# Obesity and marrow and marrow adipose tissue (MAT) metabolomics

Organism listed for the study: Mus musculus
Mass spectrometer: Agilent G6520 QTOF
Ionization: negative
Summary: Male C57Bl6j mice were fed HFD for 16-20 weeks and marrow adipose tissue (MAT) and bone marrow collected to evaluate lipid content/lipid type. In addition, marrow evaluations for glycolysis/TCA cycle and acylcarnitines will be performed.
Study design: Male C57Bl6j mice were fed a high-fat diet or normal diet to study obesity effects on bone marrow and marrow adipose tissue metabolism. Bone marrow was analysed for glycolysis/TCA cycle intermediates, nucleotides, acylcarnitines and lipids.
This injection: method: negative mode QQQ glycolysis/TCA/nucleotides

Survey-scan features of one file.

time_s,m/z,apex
546,372.142,8.1e2
547,299.205,9.3e2
548,233.043,1.0e3
549,152.885,1.5e3
549,235.000,8.2e2
550,515.285,9.6e2
550,262.066,7.8e2
551,310.907,9.4e2
553,331.101,1.6e3
553,314.910,1.2e3
553,209.070,1.1e3
553,180.993,9.7e2
554,297.030,8.7e2
555,268.803,1.5e3
556,390.131,8.2e2
557,251.033,9.3e2
558,253.219,1.0e3
558,538.961,9.2e2
558,430.977,9.0e2
558,360.146,7.7e2
559,502.256,9.2e2
559,461.277,7.8e2
559,291.099,7.6e2
560,317.096,9.6e2
561,403.001,9.2e2
562,209.067,8.0e2
562,277.055,7.7e2
562,343.108,7.6e2
563,232.996,1.6e3
563,311.913,8.4e2
565,250.043,1.8e3
565,389.128,1.2e3
565,290.073,8.3e2
566,275.108,8.7e2
567,171.139,1.1e3
567,176.984,1.1e3
568,486.249,8.3e2
568,252.980,7.9e2
569,346.880,7.6e2
570,152.940,9.6e2
571,330.978,1.3e3
571,502.254,8.2e2
572,269.250,9.6e2
573,275.111,8.4e2
574,488.277,8.3e2
575,317.097,1.1e3
575,367.064,8.1e2
577,529.291,1.2e3
577,390.128,1.1e3
579,177.042,1.3e3
579,290.071,1.1e3
579,234.996,7.9e2
580,503.276,1.1e3
581,281.250,1.2e3
581,194.912,7.8e2
582,241.219,1.4e3
582,233.043,1.1e3
582,303.234,7.7e2
585,317.093,1.4e3
585,291.104,7.6e2
586,209.069,9.7e2
586,171.138,7.9e2
587,287.916,1.5e3
587,367.066,9.5e2
588,268.903,1.1e3
588,176.985,1.0e3
588,275.107,1.0e3
588,289.912,7.7e2
589,209.068,9.8e2
589,513.292,9.2e2
589,269.253,7.8e2
591,177.040,1.2e3
592,136.894,7.6e2
593,252.980,1.1e3
595,332.920,8.1e2
597,299.204,9.2e2
597,415.176,8.7e2
597,444.238,8.4e2
598,341.035,1.5e3
598,330.978,1.1e3
598,251.036,7.9e2
598,234.997,7.8e2
599,263.056,1.5e3
599,119.020,1.3e3
599,502.260,1.1e3
599,290.068,8.3e2
601,263.061,1.2e3
601,209.066,1.0e3
601,517.279,8.1e2
602,230.918,8.1e2
604,389.123,1.7e3
604,136.892,8.4e2
605,461.273,1.3e3
605,253.217,9.8e2
605,235.000,7.9e2
606,194.909,1.1e3
606,257.930,8.6e2
607,445.228,7.7e2
609,488.277,1.0e3
610,250.048,1.2e3
610,290.072,9.4e2
610,270.901,8.4e2
611,318.065,1.0e3
611,367.065,8.6e2
612,444.245,8.4e2
614,330.086,9.1e2
614,180.992,8.0e2
615,461.268,1.2e3
615,289.096,9.2e2
616,488.269,1.0e3
616,311.909,8.7e2
617,263.057,1.1e3
619,285.098,1.2e3
619,157.124,1.0e3
619,391.123,7.9e2
620,291.099,8.4e2
621,346.095,1.3e3
621,177.041,1.1e3
621,275.056,1.0e3
622,527.280,8.9e2
625,304.066,1.7e3
625,194.908,9.0e2
625,530.292,7.7e2
626,275.107,9.8e2
628,230.989,9.5e2
630,195.036,1.2e3
630,152.939,7.7e2
630,446.235,7.7e2
633,180.995,7.6e2
634,257.930,9.2e2
634,291.104,8.0e2
635,531.293,8.7e2
635,471.257,8.6e2
636,513.294,9.8e2
636,391.125,8.2e2
637,488.268,1.0e3
637,531.287,8.1e2
638,333.101,7.7e2
639,330.976,1.4e3
639,444.238,1.1e3
639,313.911,8.7e2
640,297.031,9.4e2
642,367.066,1.2e3
642,431.181,1.1e3
643,331.108,1.8e3
644,340.036,7.6e2
645,389.123,1.6e3
645,515.283,1.5e3
645,488.274,1.3e3
645,474.243,8.5e2
646,500.263,9.8e2
646,415.180,9.6e2
646,473.260,8.6e2
646,276.937,7.6e2
647,753.381,8.0e2
647,543.293,7.8e2
648,193.056,1.2e3
648,502.257,1.2e3
649,326.024,1.5e3
649,501.271,1.3e3
649,252.979,9.2e2
649,445.224,8.3e2
649,132.870,7.8e2
650,285.102,1.4e3
650,403.000,1.1e3
650,517.280,1.0e3
650,194.908,9.2e2
651,119.019,1.3e3
651,530.301,7.9e2
652,360.143,8.7e2
652,396.867,8.5e2
653,257.930,1.0e3
653,330.089,9.1e2
653,253.219,8.1e2
654,365.889,8.3e2
654,505.277,8.0e2
655,330.974,1.1e3
655,543.287,7.9e2
655,358.162,7.6e2
656,177.041,1.2e3
656,209.066,9.5e2
656,116.964,9.2e2
657,341.036,1.5e3
657,276.934,8.3e2
658,270.899,8.7e2
658,255.825,8.6e2
658,262.071,8.1e2
659,250.044,1.3e3
659,471.257,1.0e3
660,390.130,1.1e3
660,233.043,1.0e3
660,275.054,8.2e2
661,445.235,9.3e2
661,516.276,8.8e2
662,330.092,8.7e2
662,313.913,8.7e2
663,753.376,7.8e2
663,538.960,7.6e2
664,502.264,9.6e2
664,171.139,9.1e2
664,136.891,9.0e2
665,471.261,9.6e2
666,332.919,1.1e3
666,367.068,1.0e3
666,531.285,9.9e2
667,501.266,1.5e3
667,318.071,8.8e2
667,132.869,8.5e2
667,291.101,7.8e2
668,257.928,1.3e3
668,431.179,9.3e2
668,396.869,8.7e2
669,372.138,1.1e3
669,473.261,8.8e2
670,356.997,1.5e3
671,444.241,1.2e3
671,346.092,1.0e3
671,517.276,9.6e2
672,699.359,8.1e2
673,318.065,7.9e2
674,500.257,1.0e3
674,463.273,8.5e2
678,462.269,7.8e2
679,177.038,9.5e2
679,697.352,7.9e2
679,290.074,7.9e2
679,180.994,7.8e2
681,367.063,8.0e2
682,661.375,8.8e2
683,530.303,8.7e2
683,663.356,8.0e2
684,516.273,9.1e2
684,332.919,8.7e2
685,331.106,1.5e3
685,119.021,1.3e3
686,486.254,1.5e3
686,501.270,1.5e3
686,195.037,1.1e3
686,276.934,8.1e2
687,331.103,1.7e3
687,445.230,9.4e2
687,333.112,8.8e2
688,317.096,1.8e3
688,341.035,1.4e3
688,531.292,1.0e3
689,474.245,7.9e2
689,697.346,7.7e2
690,472.250,1.5e3
690,297.035,7.9e2
691,335.907,8.8e2
691,280.987,7.6e2
692,543.293,8.3e2
692,358.159,7.9e2
693,330.975,1.2e3
694,328.020,7.7e2
694,545.287,7.6e2
695,517.280,1.3e3
695,136.892,9.8e2
695,473.260,7.8e2
696,337.902,9.7e2
696,290.070,9.0e2
697,314.908,1.6e3
698,289.097,8.2e2
698,340.038,7.8e2
699,446.241,1.0e3
701,502.262,1.2e3
701,177.044,1.1e3
701,431.187,8.7e2
701,528.286,7.8e2
702,513.296,1.3e3
703,211.932,1.1e3
703,458.222,1.0e3
703,276.934,8.8e2
703,270.900,8.5e2
703,460.238,8.4e2
704,257.930,1.3e3
704,194.910,1.2e3
704,317.100,1.1e3
704,390.131,8.1e2
704,230.988,7.7e2
705,471.260,9.2e2
707,164.837,1.2e3
707,380.978,1.0e3
708,501.272,1.6e3
708,208.076,9.8e2
708,445.232,8.6e2
708,346.097,8.5e2
708,699.366,7.9e2
709,396.868,1.1e3
709,527.280,1.0e3
710,250.987,1.8e3
710,132.870,1.3e3
710,291.102,7.8e2
711,257.926,9.6e2
712,474.247,8.4e2
712,473.265,7.9e2
712,545.294,7.7e2
713,367.070,8.1e2
714,433.296,1.2e3
715,128.035,1.2e3
715,250.045,1.1e3
715,446.235,7.9e2
716,356.998,1.7e3
716,530.304,9.4e2
716,330.977,9.2e2
717,209.067,1.1e3
717,257.821,8.6e2
717,348.873,8.1e2
718,505.271,8.4e2
718,328.019,7.8e2
720,444.244,1.3e3
721,516.275,9.3e2
722,332.920,1.0e3
723,257.928,1.3e3
723,250.041,1.1e3
724,263.057,9.3e2
724,291.098,9.2e2
724,490.280,8.1e2
726,250.983,1.8e3
726,297.034,8.9e2
726,446.242,7.9e2
727,331.107,1.3e3
728,488.280,1.7e3
728,177.040,1.3e3
728,367.065,9.4e2
728,389.131,8.7e2
729,661.374,8.7e2
729,516.282,8.6e2
729,530.308,7.7e2
730,473.275,8.2e2
732,462.271,8.6e2
732,504.286,8.5e2
733,389.125,1.0e3
733,372.138,8.0e2
733,297.029,7.9e2
734,445.233,9.8e2
735,275.107,9.3e2
736,727.363,9.5e2
736,471.258,9.1e2
736,317.098,8.4e2
736,128.037,7.6e2
737,486.255,1.5e3
737,488.284,1.5e3
737,259.923,1.0e3
737,473.265,8.9e2
737,128.034,8.8e2
738,212.934,1.2e3
738,458.226,8.5e2
739,119.020,1.4e3
740,250.983,1.8e3
740,297.825,8.6e2
740,460.234,7.7e2
741,255.825,1.2e3
741,419.209,8.0e2
742,529.292,1.9e3
742,331.101,1.0e3
743,490.284,8.4e2
744,488.277,1.3e3
745,317.095,1.2e3
745,332.921,1.1e3
745,198.959,1.0e3
745,270.900,9.3e2
746,472.252,1.4e3
746,317.099,9.1e2
746,289.094,9.0e2
747,134.895,1.8e3
747,195.035,1.3e3
748,177.042,1.1e3
748,335.907,1.0e3
748,671.337,9.5e2
748,462.275,9.3e2
748,528.285,7.6e2
749,270.902,1.2e3
750,214.917,8.3e2
751,293.894,9.1e2
753,134.866,1.4e3
754,171.137,8.2e2
754,365.894,8.0e2
754,340.037,8.0e2
755,488.276,1.6e3
755,195.038,1.1e3
755,335.906,1.1e3
755,637.346,7.8e2
756,699.358,8.0e2
757,313.911,1.3e3
757,263.060,1.0e3
757,531.298,9.2e2
757,297.032,8.9e2
758,473.273,9.2e2
759,293.891,8.1e2
760,330.976,1.1e3
760,530.310,1.0e3
760,490.279,8.3e2
761,472.257,1.3e3
761,474.257,8.1e2
762,259.924,1.1e3
762,317.095,9.3e2
762,490.286,9.0e2
762,419.218,7.9e2
763,270.904,1.2e3
